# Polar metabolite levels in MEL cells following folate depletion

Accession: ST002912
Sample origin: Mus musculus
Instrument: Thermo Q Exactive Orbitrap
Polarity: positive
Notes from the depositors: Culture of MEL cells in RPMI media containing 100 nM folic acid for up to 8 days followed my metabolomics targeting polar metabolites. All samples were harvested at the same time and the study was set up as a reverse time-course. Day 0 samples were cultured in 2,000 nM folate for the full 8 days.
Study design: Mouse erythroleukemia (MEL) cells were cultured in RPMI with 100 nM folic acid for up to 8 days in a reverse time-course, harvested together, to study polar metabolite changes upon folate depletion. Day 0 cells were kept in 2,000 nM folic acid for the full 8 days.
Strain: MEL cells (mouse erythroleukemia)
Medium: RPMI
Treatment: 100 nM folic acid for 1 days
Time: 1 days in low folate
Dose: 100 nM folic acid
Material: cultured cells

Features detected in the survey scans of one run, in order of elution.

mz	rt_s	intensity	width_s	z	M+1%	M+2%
257.222	123	3.6e5	9	-	-	-
237.169	123	3.5e5	7	-	-	-
776.640	123	3.0e5	26	-	-	-
198.185	123	2.3e5	7	-	-	-
310.201	123	2.3e5	10	-	-	-
230.248	123	2.3e5	9	-	-	-
299.277	123	2.1e5	14	-	-	-
268.154	123	2.0e5	6	-	-	-
460.311	123	1.7e5	6	-	-	-
258.116	123	1.7e5	13	-	-	-
831.572	123	1.6e5	6	-	-	-
466.292	123	1.6e5	12	-	-	-
268.175	123	1.4e5	7	-	-	-
329.316	123	1.1e5	4	-	-	-
288.217	123	1.1e5	4	-	-	-
415.303	123	1.0e5	3	-	-	-
444.332	123	9.8e4	9	-	-	-
280.139	123	2.8e5	6	-	-	-
470.313	123	5.3e4	10	-	-	-
181.170	125	5.5e5	12	-	-	-
512.334	125	5.1e5	13	1	31	-
432.310	125	4.1e5	12	1	22	-
414.300	125	2.0e5	12	-	-	-
762.527	125	1.7e5	25	-	-	-
83.067	125	1.7e5	6	-	-	-
263.112	125	1.6e5	6	-	-	-
274.274	125	1.6e5	16	-	-	-
280.263	125	1.6e5	16	-	-	-
275.149	125	1.3e5	10	-	-	-
314.196	125	1.3e5	3	-	-	-
268.263	125	1.2e5	4	-	-	-
266.173	125	9.6e4	4	-	-	-
282.279	125	6.9e5	22	1	19	-
344.299	125	3.2e5	13	-	-	-
450.321	126	6.0e5	9	1	24	-
240.123	126	4.0e5	10	-	-	-
266.222	126	3.5e5	11	-	-	-
350.210	126	2.6e5	4	-	-	-
120.081	126	2.4e5	6	-	-	-
371.228	126	2.1e5	9	-	-	-
243.206	126	2.1e5	10	-	-	-
731.604	126	2.0e5	6	-	-	-
416.285	126	1.7e5	7	-	-	-
168.138	126	1.6e5	16	-	-	-
467.348	126	1.4e5	10	-	-	-
305.153	126	1.4e5	6	-	-	-
294.191	126	1.4e5	10	-	-	-
390.285	126	1.4e5	10	-	-	-
310.222	126	9.8e4	10	-	-	-
306.191	126	8.7e4	12	-	-	-
536.270	126	1.0e5	7	-	-	-
238.201	127	5.0e5	9	-	-	-
286.274	127	4.0e5	18	-	-	-
372.259	127	4.0e5	6	-	-	-
440.277	127	3.1e5	13	-	-	-
500.306	127	2.7e5	13	-	-	-
526.258	127	2.7e5	7	1	35	-
223.154	127	2.6e5	6	-	-	-
453.343	127	2.3e5	7	-	-	-
350.181	127	1.9e5	6	-	-	-
409.183	127	1.8e5	227	-	-	-
751.544	127	1.8e5	16	-	-	-
578.338	127	1.7e5	6	-	-	-
91.743	127	1.6e5	6	-	-	-
274.257	127	1.5e5	12	-	-	-
279.170	127	1.5e5	6	-	-	-
739.509	127	1.4e5	7	-	-	-
265.097	127	1.2e5	12	-	-	-
321.147	127	1.2e5	7	-	-	-
313.175	127	1.0e5	19	-	-	-
282.191	127	9.3e4	7	-	-	-
212.164	129	6.9e5	9	-	-	-
245.186	129	5.3e5	7	-	-	-
315.264	129	4.2e5	9	1	8	-
237.196	129	3.5e5	41	-	-	-
327.201	129	2.2e5	6	-	-	-
116.107	129	2.1e5	73	-	-	-
759.605	129	2.0e5	17	-	-	-
190.090	129	2.0e5	6	-	-	-
722.509	129	1.7e5	22	-	-	-
156.138	129	1.7e5	10	-	-	-
269.222	129	1.6e5	7	-	-	-
158.118	129	1.6e5	64	-	-	-
310.186	129	1.2e5	7	-	-	-
412.245	129	1.2e5	6	-	-	-
314.269	129	1.2e5	7	-	-	-
260.131	129	1.1e5	6	-	-	-
388.233	129	1.0e5	4	-	-	-
314.180	129	8.6e4	4	-	-	-
268.211	129	8.6e4	4	-	-	-
437.242	129	8.5e4	6	-	-	-
276.180	129	8.4e4	9	-	-	-
316.284	129	5.8e5	17	1	18	-
534.312	129	2.7e5	7	-	-	-
328.232	130	7.3e5	4	-	-	-
275.232	130	7.1e5	7	1	20	-
142.123	130	5.8e5	9	-	-	-
230.175	130	5.4e5	7	-	-	-
302.305	130	5.3e5	32	-	-	-
478.301	130	4.6e5	7	1	26	-
214.180	130	3.4e5	276	-	-	-
326.378	130	2.0e5	13	-	-	-
371.181	130	1.8e5	6	-	-	-
577.518	130	1.8e5	10	-	-	-
838.555	130	1.5e5	6	-	-	-
324.201	130	1.3e5	7	-	-	-
358.233	130	1.2e5	26	-	-	-
326.197	130	1.2e5	3	-	-	-
407.311	130	1.2e5	7	-	-	-
344.243	130	1.1e5	10	-	-	-
292.212	130	1.0e5	7	-	-	-
305.243	130	9.6e4	6	-	-	-
378.212	130	9.4e4	7	-	-	-
342.191	130	8.6e4	4	-	-	-
490.285	131	4.2e5	5	1	23	-
302.269	131	1.4e5	12	-	-	-
281.095	131	1.1e5	3	-	-	-
494.266	131	6.7e4	16	-	-	-
484.302	131	5.5e4	12	-	-	-
446.259	132	6.8e5	4	1	26	-
219.113	132	6.7e5	9	-	-	-
472.275	132	5.9e5	5	1	19	-
218.084	132	5.7e5	6	-	-	-
362.254	132	4.6e5	4	-	-	-
172.133	132	4.3e5	306	-	-	-
265.081	132	3.1e5	4	-	-	-
254.248	132	2.8e5	11	-	-	-
231.170	132	2.7e5	9	-	-	-
274.165	132	2.3e5	6	-	-	-
450.270	132	2.1e5	7	-	-	-
303.227	132	2.0e5	4	-	-	-
344.207	132	2.0e5	6	-	-	-
378.239	132	1.9e5	7	-	-	-
275.142	132	1.8e5	3	-	-	-
217.191	132	1.8e5	12	-	-	-
273.261	132	1.7e5	14	-	-	-
230.140	132	1.6e5	10	-	-	-
260.185	132	1.6e5	9	-	-	-
419.228	132	1.5e5	3	-	-	-
372.186	132	1.5e5	3	-	-	-
302.136	132	1.3e5	4	-	-	-
320.206	132	1.2e5	9	-	-	-
286.212	132	1.2e5	4	-	-	-
416.213	132	1.1e5	4	-	-	-
474.291	132	9.8e4	6	-	-	-
352.224	132	9.6e4	3	-	-	-
328.223	132	9.4e4	6	-	-	-
404.249	132	9.3e4	4	-	-	-
330.191	132	8.6e4	4	-	-	-
382.272	132	8.5e4	4	-	-	-
477.231	132	8.3e4	6	-	-	-
348.238	132	8.2e4	7	-	-	-
402.233	132	7.2e5	4	1	16	-
261.217	132	4.2e5	4	-	-	-
464.285	132	1.7e5	6	-	-	-
430.265	132	1.4e5	4	-	-	-
340.259	132	1.0e5	6	-	-	-
436.254	132	5.8e4	4	-	-	-
358.208	133	4.0e5	4	-	-	-
202.086	133	2.9e5	9	-	-	-
736.575	133	1.9e5	15	-	-	-
361.244	133	1.9e5	4	-	-	-
316.187	133	1.9e5	4	-	-	-
443.232	133	1.8e5	16	-	-	-
246.170	133	1.7e5	6	-	-	-
743.540	133	1.7e5	14	-	-	-
262.165	133	1.6e5	6	-	-	-
798.599	133	1.6e5	15	-	-	-
167.107	133	1.5e5	7	-	-	-
374.171	133	1.5e5	4	-	-	-
296.170	133	1.5e5	6	-	-	-
334.222	133	1.3e5	6	-	-	-
83.066	133	1.3e5	7	-	-	-
308.206	133	1.3e5	6	-	-	-
703.509	133	1.2e5	9	-	-	-
260.149	133	1.1e5	3	-	-	-
344.219	133	1.1e5	3	-	-	-
302.296	133	1.0e5	4	-	-	-
348.201	133	1.0e5	7	-	-	-
360.238	133	1.0e5	4	-	-	-
386.238	133	8.5e4	7	-	-	-
462.291	133	8.3e4	4	-	-	-
322.186	133	8.3e4	4	-	-	-
263.139	134	1.3e5	5	-	-	-
128.107	135	4.5e5	28	-	-	-
739.509	135	1.8e5	6	-	-	-
748.523	135	1.7e5	9	-	-	-
721.555	135	1.7e5	6	-	-	-
771.570	135	1.6e5	17	-	-	-
838.627	135	1.5e5	12	-	-	-
798.538	135	1.5e5	19	-	-	-
646.612	135	1.5e5	38	-	-	-
856.582	135	1.4e5	9	-	-	-
87.176	135	1.4e5	9	-	-	-
290.207	135	1.2e5	6	-	-	-
725.529	135	1.2e5	19	-	-	-
392.228	135	9.4e4	4	-	-	-
370.355	135	9.1e4	6	-	-	-
314.305	135	8.5e4	4	-	-	-
450.226	135	8.3e4	7	-	-	-
798.633	136	2.2e5	6	-	-	-
361.365	136	1.9e5	36	-	-	-
75.100	136	1.9e5	28	-	-	-
448.363	136	1.5e5	163	-	-	-
184.074	136	1.5e5	12	-	-	-
728.557	136	1.4e5	39	-	-	-
731.605	136	1.4e5	23	-	-	-
703.545	136	1.1e5	17	-	-	-
753.560	136	9.3e4	9	-	-	-
254.160	136	7.6e4	4	-	-	-
536.503	136	6.0e4	4	-	-	-
350.218	136	5.8e4	6	-	-	-
815.691	138	1.8e5	41	-	-	-
186.112	138	1.6e5	15	-	-	-
247.166	138	1.3e5	10	-	-	-
257.152	138	8.5e4	12	-	-	-
796.582	138	7.5e4	6	-	-	-
296.258	138	6.5e4	6	-	-	-
256.227	138	5.5e4	4	-	-	-
96.081	139	1.5e5	229	-	-	-
197.127	139	1.2e5	10	-	-	-
336.165	139	5.9e4	6	-	-	-
258.116	139	5.8e4	3	-	-	-
303.308	139	8.2e4	29	-	-	-
648.628	141	3.1e5	47	1	52	-
758.603	141	2.2e5	13	-	-	-
125.107	141	9.2e4	20	-	-	-
308.134	141	5.5e4	9	-	-	-
272.138	141	5.5e4	4	-	-	-
360.362	142	6.5e5	52	-	-	-
177.112	142	1.8e5	17	-	-	-
298.346	142	1.2e5	25	-	-	-
570.456	142	1.0e5	12	-	-	-
721.555	142	1.0e5	18	-	-	-
706.572	142	8.9e4	6	-	-	-
793.555	142	8.2e4	7	-	-	-
342.227	142	7.7e4	4	-	-	-
254.175	142	7.0e4	6	-	-	-
388.394	142	6.6e4	4	-	-	-
279.137	142	6.6e4	12	-	-	-
266.159	142	6.4e4	4	-	-	-
466.409	142	5.6e4	3	-	-	-
395.363	142	5.5e4	6	-	-	-
254.211	142	5.5e4	6	-	-	-
85.076	143	1.2e5	56	-	-	-
116.126	143	1.0e5	9	-	-	-
227.175	145	2.9e5	22	-	-	-
286.117	145	2.3e5	77	-	-	-
173.128	145	8.8e4	39	-	-	-
152.107	145	7.5e4	7	-	-	-
158.137	145	7.5e4	7	-	-	-
318.300	146	2.1e5	28	1	25	-
182.092	146	1.6e5	16	-	-	-
761.619	146	1.5e5	15	-	-	-
143.040	146	1.2e5	15	-	-	-
786.658	146	1.2e5	10	-	-	-
257.153	146	1.1e5	6	-	-	-
252.144	146	9.6e4	42	-	-	-
430.389	146	9.5e4	44	-	-	-
97.991	146	8.7e4	12	-	-	-
79.841	146	7.8e4	18	-	-	-
342.212	146	6.7e4	4	-	-	-
87.175	146	6.3e4	9	-	-	-
167.081	148	1.1e5	10	-	-	-
270.315	148	7.8e4	15	-	-	-
261.217	148	6.3e4	7	-	-	-
447.345	148	5.6e4	17	-	-	-
160.076	149	3.2e5	12	-	-	-
402.357	149	2.0e5	42	-	-	-
288.112	149	1.0e5	23	-	-	-
787.663	149	9.3e4	12	-	-	-
183.092	149	9.2e4	7	-	-	-
139.050	149	8.4e4	9	-	-	-
305.171	149	7.7e4	9	-	-	-
416.373	149	6.8e4	6	-	-	-
254.175	149	6.1e4	4	-	-	-
390.204	149	5.8e4	4	-	-	-
328.212	149	5.7e4	4	-	-	-
334.295	150	1.4e5	41	-	-	-
172.097	151	3.2e5	16	-	-	-
112.095	151	6.8e4	6	-	-	-
313.329	151	6.5e4	10	-	-	-
251.981	151	6.0e4	10	-	-	-
268.154	151	5.5e4	12	-	-	-
181.026	152	7.6e5	12	-	-	-
198.052	152	3.5e5	12	-	-	-
301.118	152	1.7e5	19	-	-	-
124.076	152	8.1e4	10	-	-	-
731.575	152	7.3e4	7	-	-	-
145.170	152	6.3e4	7	-	-	-
263.139	152	6.0e4	16	-	-	-
199.087	154	1.2e5	12	-	-	-
254.115	154	1.1e5	9	-	-	-
150.112	154	7.9e4	10	-	-	-
344.315	154	7.2e4	22	-	-	-
700.526	154	6.4e4	6	-	-	-
160.153	154	5.5e4	7	-	-	-
169.076	155	2.7e5	18	-	-	-
647.458	155	1.0e5	18	-	-	-
138.091	157	1.4e5	10	-	-	-
254.160	157	1.1e5	18	-	-	-
736.574	157	8.1e4	9	-	-	-
725.530	157	7.9e4	22	-	-	-
722.509	157	7.9e4	12	-	-	-
373.242	157	5.8e4	6	-	-	-
204.069	158	2.6e5	34	-	-	-
312.326	158	1.9e5	44	-	-	-
158.137	158	7.7e4	34	-	-	-
272.295	158	7.6e4	39	-	-	-
155.107	158	7.3e4	16	-	-	-
360.310	158	6.7e4	9	-	-	-
405.108	158	6.4e4	4	-	-	-
127.050	160	8.0e4	10	-	-	-
360.978	160	5.3e4	4	-	-	-
340.259	160	5.3e4	4	-	-	-
186.058	161	3.2e5	31	-	-	-
162.058	161	2.1e5	25	-	-	-
89.060	161	1.7e5	16	-	-	-
664.461	161	1.3e5	260	-	-	-
133.086	161	1.3e5	13	-	-	-
334.338	161	1.1e5	33	-	-	-
793.592	161	9.6e4	6	-	-	-
820.619	161	9.5e4	7	-	-	-
150.112	161	7.5e4	10	-	-	-
284.331	161	7.1e4	16	-	-	-
703.545	161	6.7e4	20	-	-	-
145.097	162	1.5e5	10	-	-	-
346.310	162	1.4e5	26	-	-	-
125.082	162	1.4e5	6	-	-	-
358.208	162	1.1e5	10	-	-	-
199.049	162	7.5e4	6	-	-	-
260.149	162	7.3e4	3	-	-	-
274.132	162	7.0e4	9	-	-	-
288.180	162	7.0e4	10	-	-	-
269.179	162	6.5e4	7	-	-	-
743.539	162	6.5e4	7	-	-	-
449.366	162	6.4e4	6	-	-	-
139.050	162	6.0e4	12	-	-	-
178.986	164	1.6e5	83	-	-	-
173.078	164	9.4e4	7	-	-	-
752.517	164	9.3e4	23	-	-	-
232.154	164	7.2e4	9	-	-	-
100.076	165	2.2e5	39	-	-	-
309.086	165	1.3e5	19	-	-	-
576.410	165	1.2e5	224	-	-	-
214.253	165	1.0e5	37	-	-	-
184.133	165	9.6e4	15	-	-	-
310.310	165	7.5e4	19	-	-	-
257.152	165	6.5e4	25	-	-	-
296.098	167	6.9e5	16	1	13	-
304.299	167	5.1e5	45	1	27	-
131.081	167	4.6e5	15	-	-	-
176.139	167	1.4e5	13	-	-	-
206.139	167	1.2e5	15	-	-	-
228.048	167	1.1e5	18	-	-	-
160.152	167	1.0e5	9	-	-	-
842.661	167	9.8e4	7	-	-	-
740.556	167	9.8e4	19	-	-	-
751.544	167	8.5e4	26	-	-	-
762.527	167	7.3e4	12	-	-	-
299.054	167	7.3e4	4	-	-	-
313.089	167	7.2e4	13	-	-	-
84.396	167	6.8e4	7	-	-	-
336.165	168	3.0e5	15	1	6	-
70.065	168	1.7e5	20	-	-	-
620.436	168	1.1e5	29	-	-	-
290.269	168	9.4e4	32	-	-	-
112.076	168	8.9e4	22	-	-	-
767.575	168	6.6e4	6	-	-	-
305.243	168	6.6e4	22	-	-	-
292.175	168	6.3e4	9	-	-	-
211.200	168	6.2e4	6	-	-	-
155.118	168	6.2e4	12	-	-	-
255.086	168	6.0e4	7	-	-	-
206.066	170	3.5e5	15	-	-	-
308.133	170	2.9e5	13	1	16	-
131.162	170	1.2e5	111	-	-	-
166.097	170	1.1e5	44	-	-	-
273.097	170	9.8e4	16	-	-	-
816.641	170	8.5e4	18	-	-	-
258.170	170	6.3e4	13	-	-	-
295.165	170	6.1e4	4	-	-	-
294.122	170	5.9e4	4	-	-	-
410.186	170	5.3e4	4	-	-	-
286.310	171	1.7e5	41	-	-	-
183.149	171	1.4e5	61	-	-	-
217.155	171	7.2e4	6	-	-	-
253.191	171	5.6e4	12	-	-	-
680.479	173	1.3e5	191	-	-	-
185.184	173	1.1e5	45	-	-	-
157.097	173	1.1e5	23	-	-	-
198.112	173	8.6e4	119	-	-	-
156.138	173	8.5e4	29	-	-	-
125.082	173	8.3e4	10	-	-	-
275.233	173	6.5e4	9	-	-	-
280.175	173	4.8e5	42	1	15	-
348.326	176	1.3e5	38	-	-	-
342.212	176	8.1e4	25	-	-	-
180.102	176	6.9e4	12	-	-	-
797.623	176	6.8e4	9	-	-	-
